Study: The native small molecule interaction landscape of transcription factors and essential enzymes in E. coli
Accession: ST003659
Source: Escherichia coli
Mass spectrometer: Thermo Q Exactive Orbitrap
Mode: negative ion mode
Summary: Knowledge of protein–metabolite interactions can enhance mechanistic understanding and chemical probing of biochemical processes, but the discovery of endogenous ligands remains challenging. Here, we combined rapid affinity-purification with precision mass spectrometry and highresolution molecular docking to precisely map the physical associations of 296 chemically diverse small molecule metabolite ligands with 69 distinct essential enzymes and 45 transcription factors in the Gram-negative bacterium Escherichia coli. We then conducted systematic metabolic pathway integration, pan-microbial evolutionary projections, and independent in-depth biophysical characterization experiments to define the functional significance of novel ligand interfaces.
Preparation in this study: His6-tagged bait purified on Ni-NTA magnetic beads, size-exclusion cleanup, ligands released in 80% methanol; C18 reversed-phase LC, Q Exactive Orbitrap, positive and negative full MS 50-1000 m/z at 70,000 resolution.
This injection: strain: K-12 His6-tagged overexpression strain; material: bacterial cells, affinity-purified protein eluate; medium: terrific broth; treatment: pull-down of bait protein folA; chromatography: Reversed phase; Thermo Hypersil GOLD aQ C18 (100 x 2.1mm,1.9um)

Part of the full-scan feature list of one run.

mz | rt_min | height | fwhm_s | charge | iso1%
265.262 | 8.84 | 1.5e5 | 33 | - | -
697.291 | 8.88 | 7.1e6 | 5 | 1 | 44
681.296 | 8.88 | 5.0e6 | 5 | 1 | 39
447.133 | 8.88 | 1.6e6 | 5 | - | -
671.267 | 8.88 | 1.1e6 | 5 | 1 | 42
901.446 | 8.88 | 7.6e5 | 5 | 1 | 64
1041.584 | 8.88 | 5.0e5 | 5 | 1 | 52
678.296 | 8.88 | 3.2e5 | 5 | - | -
116.933 | 8.95 | 5.2e5 | 9 | - | -
433.244 | 8.97 | 1.7e5 | 60 | - | -
484.264 | 8.97 | 1.5e5 | 59 | - | -
375.257 | 8.99 | 1.0e6 | 46 | - | -
353.342 | 8.99 | 2.9e5 | 6 | - | -
793.568 | 8.99 | 2.9e5 | 28 | - | -
165.054 | 8.99 | 1.4e5 | 61 | - | -
445.240 | 9.07 | 1.6e5 | 67 | - | -
378.276 | 9.09 | 1.8e6 | 61 | - | -
376.260 | 9.09 | 2.1e5 | 47 | - | -
794.571 | 9.09 | 1.9e5 | 59 | - | -
419.301 | 9.11 | 3.1e5 | 44 | - | -
265.260 | 9.11 | 1.7e5 | 15 | - | -
369.240 | 9.11 | 1.6e5 | 47 | - | -
250.144 | 9.13 | 3.6e5 | 5 | - | -
194.081 | 9.17 | 1.3e5 | 58 | - | -
379.268 | 9.24 | 3.2e5 | 57 | - | -
216.095 | 9.24 | 1.5e5 | 71 | - | -
453.270 | 9.26 | 1.1e6 | 59 | - | -
511.257 | 9.26 | 8.5e5 | 57 | - | -
501.229 | 9.26 | 3.5e5 | 54 | 1 | 26
265.035 | 9.26 | 1.6e5 | 13 | - | -
392.291 | 9.26 | 1.5e5 | 75 | - | -
528.247 | 9.26 | 1.4e5 | 20 | - | -
435.260 | 9.36 | 7.7e5 | 39 | 1 | 31
512.259 | 9.36 | 3.0e5 | 51 | - | -
195.102 | 9.42 | 1.4e5 | 47 | - | -
265.035 | 9.55 | 1.5e5 | 9 | - | -
451.545 | 9.61 | 1.4e5 | 37 | - | -
367.357 | 9.63 | 7.0e5 | 10 | 1 | 29
265.265 | 9.84 | 1.7e5 | 13 | - | -
311.113 | 9.86 | 1.4e5 | 90 | - | -
